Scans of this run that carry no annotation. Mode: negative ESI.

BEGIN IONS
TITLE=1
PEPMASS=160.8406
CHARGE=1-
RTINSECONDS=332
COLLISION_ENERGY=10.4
116.9272 21
160.8404 999
END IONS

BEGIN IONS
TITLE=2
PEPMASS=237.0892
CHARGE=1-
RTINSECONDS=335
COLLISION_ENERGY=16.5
106.9626 57
106.9760 69
109.0150 67
120.0116 33
123.0014 36
128.8821 68
130.8879 51
137.9789 29
141.0901 31
142.9924 53
154.0846 44
154.9110 58
155.0108 82
156.9149 40
176.9906 71
190.8765 41
190.9947 34
193.0598 54
194.9821 40
195.0454 30
196.9689 57
199.0194 73
200.9194 79
202.9191 40
206.0559 54
216.9884 107
218.9770 45
237.0890 999
END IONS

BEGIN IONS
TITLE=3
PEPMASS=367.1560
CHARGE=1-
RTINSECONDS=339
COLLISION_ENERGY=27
119.0487 41
130.8974 64
162.8289 40
168.9814 65
181.2169 52
194.0069 58
202.9900 82
216.9896 46
225.0186 45
228.9778 54
261.9985 51
264.9918 48
272.0816 41
280.9851 51
288.1680 62
306.9798 81
318.9608 42
325.0175 43
328.9513 43
328.9800 56
330.9865 51
335.0041 63
350.9896 51
351.9274 46
352.0340 428
353.0438 251
354.0406 60
367.1563 999
END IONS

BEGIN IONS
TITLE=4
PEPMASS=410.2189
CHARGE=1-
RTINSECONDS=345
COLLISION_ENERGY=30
140.9974 165
178.1225 195
178.9934 290
209.0016 339
222.9532 219
222.9999 213
249.0087 285
255.0283 182
277.8894 188
281.9338 333
283.8474 250
284.9758 586
287.0277 412
302.9299 210
302.9800 509
305.9438 199
307.0014 165
314.9794 253
330.9548 292
342.9673 239
350.9666 322
352.9993 162
353.0457 341
353.9823 188
372.9475 216
374.2455 999
374.9854 320
376.1542 185
END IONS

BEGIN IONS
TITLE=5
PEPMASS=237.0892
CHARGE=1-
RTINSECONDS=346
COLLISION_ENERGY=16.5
106.9636 71
106.9774 104
107.9633 66
121.0015 34
142.9503 80
144.8690 81
150.0653 40
152.9916 66
154.8892 40
157.0115 34
158.9247 31
164.9408 43
166.9878 41
172.8551 30
174.9211 32
176.9980 88
188.9953 48
190.0373 45
190.9718 91
191.1078 65
193.0581 35
196.9947 42
200.9008 70
200.9134 68
208.0810 32
216.9809 77
218.9804 107
237.0875 999
END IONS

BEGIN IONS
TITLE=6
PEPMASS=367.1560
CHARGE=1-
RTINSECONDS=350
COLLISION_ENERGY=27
112.9764 29
130.9937 28
155.9878 37
160.9715 25
166.9908 35
186.9782 8
186.9996 9
220.9675 31
234.9810 31
243.0068 13
252.9864 24
257.0613 19
266.9816 14
271.0724 48
272.0619 7
279.9655 25
295.0433 13
307.9814 12
312.8525 15
328.9147 29
348.9566 51
348.9805 38
350.9839 16
352.0068 37
352.0392 76
353.0461 14
355.0453 22
367.1562 999
END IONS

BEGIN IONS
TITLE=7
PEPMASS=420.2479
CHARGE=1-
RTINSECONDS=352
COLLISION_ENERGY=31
116.8890 29
128.9922 14
165.8802 12
175.8712 18
192.9748 16
193.9876 19
206.1167 12
228.9337 13
229.9695 21
232.0659 24
252.9317 12
264.9885 14
266.9849 18
278.9863 30
289.1763 35
292.9775 13
298.9919 20
305.9807 28
312.0082 13
314.9869 16
316.9367 12
334.9771 17
374.2425 999
375.1580 39
375.2461 339
375.2838 27
376.2343 28
380.9799 20
END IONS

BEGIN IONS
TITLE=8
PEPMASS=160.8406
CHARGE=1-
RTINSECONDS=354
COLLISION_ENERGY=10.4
116.9153 118
118.0286 234
125.8719 136
143.8878 113
160.8397 999
END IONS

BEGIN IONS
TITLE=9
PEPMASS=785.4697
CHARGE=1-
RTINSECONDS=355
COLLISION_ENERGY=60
113.0584 84
116.0361 170
144.8690 591
146.8496 176
148.8618 288
174.8935 62
208.0444 253
208.9785 87
238.9947 183
258.9590 98
262.7711 53
266.1175 53
309.0517 84
334.8244 162
347.0732 151
347.1049 45
350.0176 79
374.2463 999
375.2426 94
385.0326 88
413.1207 141
413.1659 80
413.2006 913
414.1470 184
414.1956 143
414.3843 55
415.2536 93
444.1167 63
END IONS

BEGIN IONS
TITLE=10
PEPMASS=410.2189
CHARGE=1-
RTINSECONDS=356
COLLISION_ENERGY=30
204.9527 219
338.1533 97
342.9329 281
369.9760 236
374.2378 999
375.0272 151
375.2511 802
376.3567 187
END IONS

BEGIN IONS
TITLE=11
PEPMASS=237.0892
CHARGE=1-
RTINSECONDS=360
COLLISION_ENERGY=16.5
104.9958 54
114.9888 49
120.9398 40
135.9982 29
140.9824 77
140.9961 45
144.8720 80
148.9923 36
157.0510 56
166.8616 33
166.9867 29
170.9727 43
176.0883 72
180.9781 42
192.9793 44
193.0671 43
196.9715 39
197.0007 29
200.8733 44
200.8953 34
202.9041 33
206.0658 40
207.0603 34
216.9885 47
220.8926 29
220.9550 34
221.1062 47
237.0901 999
END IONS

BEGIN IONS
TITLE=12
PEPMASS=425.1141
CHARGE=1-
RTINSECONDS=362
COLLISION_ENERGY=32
116.9954 19
123.8758 18
128.9967 29
130.9932 45
151.1122 19
154.8850 20
158.0603 23
167.0643 22
170.9789 25
197.0196 17
228.9799 26
240.9757 29
248.9995 26
255.9259 35
260.0073 19
287.1185 22
336.9821 30
337.9474 24
342.9846 19
351.9999 22
353.0200 21
353.0400 31
367.1557 999
368.1170 87
368.1596 198
369.1132 42
369.1702 82
370.1726 27
END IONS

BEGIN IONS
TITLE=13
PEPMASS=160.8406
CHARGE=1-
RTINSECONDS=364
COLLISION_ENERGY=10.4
103.0460 207
116.9050 181
118.9117 16
160.8402 999
END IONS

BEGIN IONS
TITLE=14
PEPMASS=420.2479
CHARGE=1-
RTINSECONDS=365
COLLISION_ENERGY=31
114.9252 12
147.9865 18
174.0311 14
203.8078 14
212.9808 13
232.1078 35
251.1044 18
273.1286 15
278.9784 39
282.9834 27
290.1862 35
290.9814 18
296.9903 12
312.0039 22
318.9546 11
331.1234 22
334.9794 14
340.9839 23
344.1981 11
362.0111 17
363.1009 16
365.1205 14
374.2423 999
375.2470 311
376.1798 16
376.2498 35
380.9712 15
401.0053 17
END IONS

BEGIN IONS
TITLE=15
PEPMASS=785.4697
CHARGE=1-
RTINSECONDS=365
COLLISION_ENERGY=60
109.0139 187
164.0517 101
212.1330 132
247.7301 53
255.0242 227
282.9677 94
368.1596 27
368.9763 68
374.1839 152
374.2454 718
374.7032 31
375.2229 58
375.2503 365
376.8023 55
411.1302 153
411.1776 185
413.1111 197
413.1906 999
415.2636 120
429.1433 154
656.9830 212
END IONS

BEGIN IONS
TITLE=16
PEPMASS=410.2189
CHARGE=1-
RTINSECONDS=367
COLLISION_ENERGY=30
194.9728 518
280.9685 404
302.9607 143
323.9871 252
329.2094 140
374.2062 890
374.2388 499
375.0278 315
375.2447 999
END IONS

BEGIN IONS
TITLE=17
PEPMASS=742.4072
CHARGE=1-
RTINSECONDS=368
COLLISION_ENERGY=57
224.9488 13
260.7715 17
270.0742 10
273.9967 14
274.9765 15
286.0487 13
292.1344 20
354.0475 16
367.1553 999
368.0900 26
368.1596 302
368.2083 13
369.1658 302
370.1502 39
371.1332 15
END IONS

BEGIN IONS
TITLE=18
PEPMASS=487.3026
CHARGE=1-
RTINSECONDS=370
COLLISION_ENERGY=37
143.0451 751
170.8865 494
178.0074 744
181.0294 576
182.9506 544
184.8537 554
190.8936 626
190.9871 449
202.9792 453
203.0876 816
213.0367 631
258.9978 600
264.9491 581
269.0394 542
277.0083 521
280.9838 692
287.0001 662
293.0085 452
296.9961 999
302.9866 514
305.0005 607
308.9838 665
316.9553 632
322.9828 845
334.9138 519
357.9635 479
366.9864 570
450.2587 599
END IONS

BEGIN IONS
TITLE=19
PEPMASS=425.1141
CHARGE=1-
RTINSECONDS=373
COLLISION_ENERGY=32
105.0338 27
177.0928 26
179.9536 24
218.9850 23
239.9896 27
246.9963 20
276.9567 20
278.9637 30
290.9839 22
291.0021 21
296.9912 33
302.9727 38
318.9983 22
340.9446 28
342.9845 27
346.9707 31
348.9689 26
356.9432 21
366.9724 28
367.1542 999
368.1136 37
368.1579 129
369.1121 64
369.1670 241
370.1327 22
370.1777 54
390.1968 41
390.2371 80
END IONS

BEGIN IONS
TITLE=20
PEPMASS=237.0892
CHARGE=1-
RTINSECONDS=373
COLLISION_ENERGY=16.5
106.9784 126
115.0180 29
130.9818 49
132.9904 26
134.9890 44
138.9212 33
157.8983 32
159.0204 27
159.0817 49
165.0884 27
169.0083 50
170.9726 39
172.9190 37
174.8795 68
174.9216 54
178.9926 29
188.9475 26
188.9811 36
190.8843 67
190.9844 55
194.8155 55
198.9702 28
203.9171 33
207.0670 40
207.8441 61
209.0456 30
216.9823 108
237.0876 999
END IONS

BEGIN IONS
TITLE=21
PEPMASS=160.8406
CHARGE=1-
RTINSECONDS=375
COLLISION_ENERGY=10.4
142.9140 388
142.9890 359
160.8395 999
END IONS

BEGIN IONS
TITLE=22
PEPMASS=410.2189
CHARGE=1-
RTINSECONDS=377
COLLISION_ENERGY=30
171.9086 473
179.9955 496
183.1342 999
204.9974 448
213.0712 779
216.9788 338
224.9959 265
228.9882 170
231.0057 667
231.9908 338
233.0353 287
242.9850 303
266.9875 566
294.9775 337
300.9834 374
305.9565 878
313.2159 353
316.9621 947
321.9842 614
332.9221 280
344.9793 351
352.9351 583
353.0461 325
373.4040 157
374.2533 412
375.2229 279
375.2502 333
392.3300 188
END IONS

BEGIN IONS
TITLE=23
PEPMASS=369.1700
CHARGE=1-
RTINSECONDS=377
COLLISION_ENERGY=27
130.9839 6
140.0645 23
154.0014 8
192.9796 8
199.9688 22
204.9639 10
214.9876 6
227.1212 7
228.9779 16
233.0040 22
254.9672 5
261.0944 13
264.9887 7
266.9759 21
278.9817 14
282.9912 16
290.9486 7
290.9843 14
300.9881 14
302.9853 24
304.0283 10
310.9830 7
311.1260 6
323.9929 5
329.0009 23
331.9491 8
369.1714 999
END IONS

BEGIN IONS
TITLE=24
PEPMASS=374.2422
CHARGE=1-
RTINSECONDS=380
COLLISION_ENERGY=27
116.9832 19
132.9095 26
193.0105 36
206.9851 21
232.0650 21
232.1075 20
233.0878 21
233.1103 38
240.9618 19
244.9666 30
257.0229 19
260.9817 20
264.9832 25
268.9767 23
284.9808 24
289.1765 32
290.1861 27
295.0128 26
306.9679 20
315.1678 18
316.1655 31
316.9760 25
333.2080 20
334.9910 18
337.0205 19
354.9838 23
358.1414 23
374.2419 999
END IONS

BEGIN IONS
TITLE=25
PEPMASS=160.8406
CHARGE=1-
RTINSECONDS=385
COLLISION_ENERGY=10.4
119.8987 999
143.8569 523
END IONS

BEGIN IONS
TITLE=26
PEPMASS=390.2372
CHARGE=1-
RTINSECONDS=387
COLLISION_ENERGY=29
100.0749 56
101.0481 54
124.0753 44
168.9702 44
169.1174 40
175.0094 181
204.9887 37
213.0132 62
218.9688 40
219.9789 36
248.1014 267
254.9780 40
256.9953 37
258.0736 36
266.9532 48
266.9855 43
289.1749 39
302.9252 37
304.9769 67
305.1716 76
339.1225 56
341.9936 37
350.9881 44
371.9857 87
372.2265 159
373.1975 55
373.2240 39
390.2346 999
END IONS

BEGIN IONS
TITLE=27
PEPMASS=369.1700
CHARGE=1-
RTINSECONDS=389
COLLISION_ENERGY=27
100.9602 20
161.0420 22
164.8022 25
179.8461 16
193.0135 5
204.9728 15
206.9801 25
228.9921 5
237.8184 7
258.9808 6
261.0021 10
272.9947 13
274.8910 25
292.9824 10
301.0024 44
304.9692 30
312.9633 18
322.9731 10
333.1076 19
352.9742 12
369.1700 999
END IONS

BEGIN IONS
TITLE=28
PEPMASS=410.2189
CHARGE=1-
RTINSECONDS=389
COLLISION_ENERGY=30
121.0538 979
168.9718 386
182.0745 999
226.9588 403
250.9576 376
253.9840 641
255.0005 630
264.9656 324
268.9653 829
271.0644 539
285.1102 261
290.1857 425
303.9980 462
305.9501 316
310.9093 378
317.1599 433
322.9897 462
324.9838 276
338.0119 290
342.9844 255
344.9863 761
353.0069 403
353.9485 284
372.9600 276
374.2334 388
374.9670 502
374.9930 299
392.9783 392
END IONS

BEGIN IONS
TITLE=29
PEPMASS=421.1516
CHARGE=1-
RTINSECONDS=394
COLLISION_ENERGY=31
111.0020 145
118.8639 206
120.9823 157
142.1123 241
146.9889 254
204.0367 139
204.9929 138
230.9847 283
243.9826 224
252.9741 157
262.9963 302
266.9873 136
266.9999 169
268.9825 161
278.9853 265
310.9773 183
314.9814 188
316.9751 150
337.0184 249
340.9817 292
352.9614 144
354.9969 243
367.1153 169
367.1588 999
375.2094 263
375.2429 226
380.9371 150
382.9882 194
END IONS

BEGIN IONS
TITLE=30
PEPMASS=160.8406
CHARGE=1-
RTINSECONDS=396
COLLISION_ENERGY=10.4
118.0292 189
160.8399 999
END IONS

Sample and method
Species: Homo sapiens
Instrument: Agilent 6550 QTOF
Method: RPLC negative mode
Material: follicular fluid
Sample: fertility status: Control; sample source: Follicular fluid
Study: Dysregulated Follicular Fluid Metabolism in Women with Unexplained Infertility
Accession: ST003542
